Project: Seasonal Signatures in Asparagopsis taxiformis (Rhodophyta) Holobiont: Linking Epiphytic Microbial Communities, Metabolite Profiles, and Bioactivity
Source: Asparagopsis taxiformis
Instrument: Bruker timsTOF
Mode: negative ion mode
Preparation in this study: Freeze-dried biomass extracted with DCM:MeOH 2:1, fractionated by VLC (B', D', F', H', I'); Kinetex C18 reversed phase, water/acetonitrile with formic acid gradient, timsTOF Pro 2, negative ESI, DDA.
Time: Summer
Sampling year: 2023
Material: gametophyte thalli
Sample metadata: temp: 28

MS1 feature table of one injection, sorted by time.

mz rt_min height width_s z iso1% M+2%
310.9353 6.32 1.6e3 77 - - -
244.9061 6.34 2.8e3 72 - - -
367.8829 6.34 1.3e3 14 - - -
239.0597 6.36 2.7e3 5 - - -
286.8906 6.36 1.4e3 20 - - -
315.2540 6.39 2.2e3 5 - - -
260.1951 6.39 1.6e3 22 - - -
416.8994 6.39 1.4e3 20 - - -
246.8983 6.39 1.4e3 25 - - -
253.0927 6.39 1.2e3 8 - - -
352.8637 6.41 1.9e3 65 - - -
246.9426 6.41 1.8e3 56 - - -
184.9680 6.46 1.8e3 52 - - -
255.2327 6.48 1.3e3 8 - - -
244.8748 6.49 1.2e3 9 - - -
271.2279 6.57 2.1e3 12 - - -
270.9427 6.57 1.9e3 133 - - -
718.3149 6.58 1.3e3 14 - - -
429.1553 6.60 2.1e3 18 - - -
465.0919 6.60 1.7e3 15 - - -
571.2177 6.62 2.7e3 5 - - -
423.1400 6.62 2.3e3 13 - - -
467.0895 6.62 1.4e3 10 - - -
469.1480 6.65 2.5e3 7 - - -
369.0930 6.65 2.5e3 5 - - -
447.1665 6.65 2.4e3 9 - - -
119.0504 6.65 2.2e3 8 - - -
403.1758 6.65 2.0e3 12 - - -
485.0894 6.65 1.7e3 5 - - -
236.1051 6.67 1.4e3 9 - - -
416.8418 6.75 2.1e3 21 - - -
263.1326 6.77 2.8e3 8 - - -
553.2692 6.77 2.7e3 7 - - -
612.7967 6.77 1.3e3 13 - - -
144.9649 6.77 1.3e3 36 - - -
288.8871 6.79 2.0e3 14 - - -
352.8636 6.79 1.6e3 17 - - -
246.9427 6.79 1.4e3 12 - - -
267.1970 6.81 2.0e3 4 - - -
561.2535 6.83 2.4e3 6 - - -
456.8344 6.83 1.5e3 9 - - -
276.1405 6.87 1.7e3 6 - - -
144.9755 6.87 1.6e3 13 - - -
434.8459 6.87 1.4e3 14 - - -
669.2339 6.91 2.0e3 5 - - -
435.1442 6.91 1.9e3 6 - - -
523.0984 6.91 1.7e3 6 - - -
563.0901 6.91 1.6e3 6 - - -
246.8987 6.91 1.5e3 21 - - -
244.8756 6.91 1.4e3 8 - - -
373.2024 6.95 2.9e3 6 - - -
413.1955 6.95 2.1e3 5 - - -
319.2276 6.97 2.1e3 11 - - -
283.1489 6.99 1.8e3 5 - - -
317.2124 7.01 1.6e3 16 - - -
657.2077 7.06 2.0e3 6 - - -
745.2049 7.09 2.7e3 11 - - -
683.2335 7.09 2.5e3 8 - - -
613.2438 7.09 2.4e3 7 - - -
635.2257 7.09 2.3e3 7 - - -
655.2128 7.09 2.1e3 7 - - -
617.2779 7.09 1.7e3 6 - - -
811.1749 7.09 1.4e3 7 - - -
719.3099 7.11 2.6e3 5 - - -
471.1408 7.15 2.3e3 7 - - -
310.8781 7.15 1.8e3 23 - - -
449.1590 7.17 2.1e3 7 - - -
581.3012 7.19 2.4e3 7 - - -
605.3544 7.21 2.0e3 5 - - -
441.2536 7.23 2.7e3 6 - - -
443.2086 7.23 2.7e3 7 - - -
485.2796 7.25 1.8e3 7 - - -
144.9757 7.25 1.6e3 14 - - -
204.9714 7.25 1.1e3 8 - - -
319.2304 7.27 2.4e3 18 - - -
328.8803 7.27 1.5e3 20 - - -
350.8709 7.29 1.8e3 19 - - -
144.9649 7.29 1.5e3 28 - - -
394.8516 7.29 1.3e3 8 - - -
291.1644 7.31 2.9e3 10 - - -
299.2593 7.31 2.8e3 12 - - -
653.3218 7.31 2.0e3 4 - - -
352.8635 7.31 1.3e3 15 - - -
469.2816 7.31 1.2e3 6 - - -
383.2439 7.34 2.1e3 11 - - -
166.9577 7.34 1.6e3 14 - - -
735.3678 7.40 2.4e3 5 - - -
485.1568 7.40 1.8e3 5 - - -
379.1926 7.42 2.4e3 8 - - -
285.2439 7.42 1.1e3 5 - - -
443.1418 7.46 1.4e3 14 - - -
244.2003 7.46 1.2e3 6 - - -
609.4009 7.47 2.5e3 4 - - -
785.3715 7.47 1.9e3 5 - - -
134.8947 7.49 1.2e3 14 - - -
737.3308 7.51 2.5e3 14 - - -
689.3514 7.51 2.4e3 5 - - -
597.3287 7.51 2.2e3 6 - - -
735.3772 7.51 1.9e3 5 - - -
803.3027 7.51 1.9e3 5 - - -
523.3050 7.55 1.7e3 5 - - -
867.2700 7.57 2.0e3 4 - - -
777.3728 7.57 1.9e3 4 - - -
367.1635 7.59 1.6e3 59 - - -
440.8609 7.59 1.4e3 5 - - -
350.8705 7.60 1.3e3 10 - - -
286.8909 7.62 1.3e3 5 - - -
166.9574 7.62 1.2e3 9 - - -
739.4107 7.66 2.8e3 4 - - -
417.2393 7.68 2.9e3 4 - - -
352.8629 7.70 1.1e3 9 - - -
425.2577 7.72 2.2e3 5 - - -
251.2019 7.72 2.1e3 8 - - -
263.1658 7.81 2.7e3 6 - - -
244.9063 7.83 1.3e3 13 - - -
246.8984 7.85 1.7e3 63 - - -
539.3231 7.85 1.6e3 5 - - -
144.9651 7.91 1.4e3 29 - - -
388.1551 7.93 2.7e3 8 - - -
327.2912 7.93 1.9e3 5 - - -
286.8906 7.93 1.2e3 13 - - -
887.4825 7.95 2.5e3 28 1 45 -
257.2128 8.03 1.7e3 44 - - -
419.1515 8.09 2.1e3 52 - - -
553.2968 8.11 2.2e3 7 - - -
571.2535 8.11 2.0e3 5 - - -
253.0933 8.13 2.6e3 12 - - -
549.2814 8.13 2.4e3 12 - - -
327.2910 8.13 2.4e3 7 - - -
619.2694 8.13 2.1e3 5 - - -
595.3087 8.13 2.1e3 5 - - -
343.1708 8.15 2.2e3 7 - - -
785.3728 8.17 1.7e3 6 - - -
877.4780 8.19 1.8e3 4 - - -
903.5133 8.21 1.7e3 6 - - -
443.1417 8.26 2.2e3 51 - - -
511.3295 8.26 1.9e3 19 - - -
553.3149 8.28 2.9e3 9 - - -
539.3215 8.28 2.5e3 5 - - -
174.8412 8.31 1.4e3 27 - - -
116.9728 8.33 1.3e3 25 - - -
134.9732 8.35 2.2e3 82 - - -
489.2683 8.41 2.1e3 61 - - -
345.2836 8.41 1.4e3 17 - - -
144.9652 8.49 1.4e3 9 - - -
343.2677 8.54 2.4e3 88 - - -
469.2382 8.56 1.8e3 73 - - -
526.3470 8.56 1.4e3 18 - - -
433.3326 8.58 2.9e3 13 - - -
327.1797 8.58 1.5e3 24 - - -
240.0796 8.60 1.2e3 9 - - -
465.2244 8.61 2.0e3 58 - - -
302.2213 8.63 1.7e3 12 - - -
369.2811 8.65 1.4e3 32 - - -
272.2316 8.67 3.0e3 59 - - -
236.1063 8.71 1.2e3 9 - - -
365.2184 8.73 1.8e3 31 - - -
522.3822 8.75 2.2e3 14 - - -
341.2700 8.80 2.9e3 7 - - -
481.3312 8.80 2.1e3 7 - - -
297.2439 8.83 2.2e3 106 - - -
521.2195 8.83 1.5e3 47 - - -
428.3385 8.85 2.7e3 9 - - -
172.9580 8.85 2.2e3 66 - - -
114.9343 8.85 1.9e3 154 - - -
116.9722 8.85 1.6e3 16 - - -
489.1902 8.90 1.7e3 70 - - -
729.6247 8.95 2.5e3 9 - - -
411.2584 8.95 1.2e3 19 - - -
487.1934 9.01 1.7e3 71 - - -
761.4512 9.04 2.7e3 8 - - -
456.2700 9.04 1.4e3 19 - - -
405.0365 9.04 1.2e3 17 - - -
496.2818 9.07 2.5e3 30 - - -
681.3216 9.07 2.5e3 28 - - -
154.9475 9.07 2.1e3 79 - - -
425.1854 9.07 1.6e3 37 - - -
556.3004 9.07 1.6e3 29 - - -
127.0012 9.07 1.5e3 28 - - -
447.2382 9.09 2.4e3 59 - - -
419.1515 9.09 2.0e3 61 - - -
678.2773 9.09 1.6e3 25 - - -
305.0027 9.09 1.3e3 17 - - -
637.4318 9.12 2.4e3 10 - - -
677.2772 9.12 1.7e3 38 - - -
332.2948 9.18 1.7e3 29 - - -
236.1054 9.18 1.4e3 36 - - -
682.3315 9.18 1.3e3 29 - - -
668.3166 9.21 1.9e3 36 - - -
130.9443 9.21 1.3e3 17 - - -
563.2481 9.27 1.4e3 12 - - -
572.4352 9.30 2.4e3 10 - - -
345.2831 9.30 1.2e3 16 - - -
614.4442 9.33 2.7e3 11 - - -
815.5871 9.33 2.1e3 32 - - -
236.9162 9.33 2.1e3 38 - - -
718.4767 9.33 1.7e3 28 - - -
170.8451 9.33 1.7e3 101 - - -
410.2663 9.36 2.8e3 70 - - -
365.2646 9.36 1.5e3 27 - - -
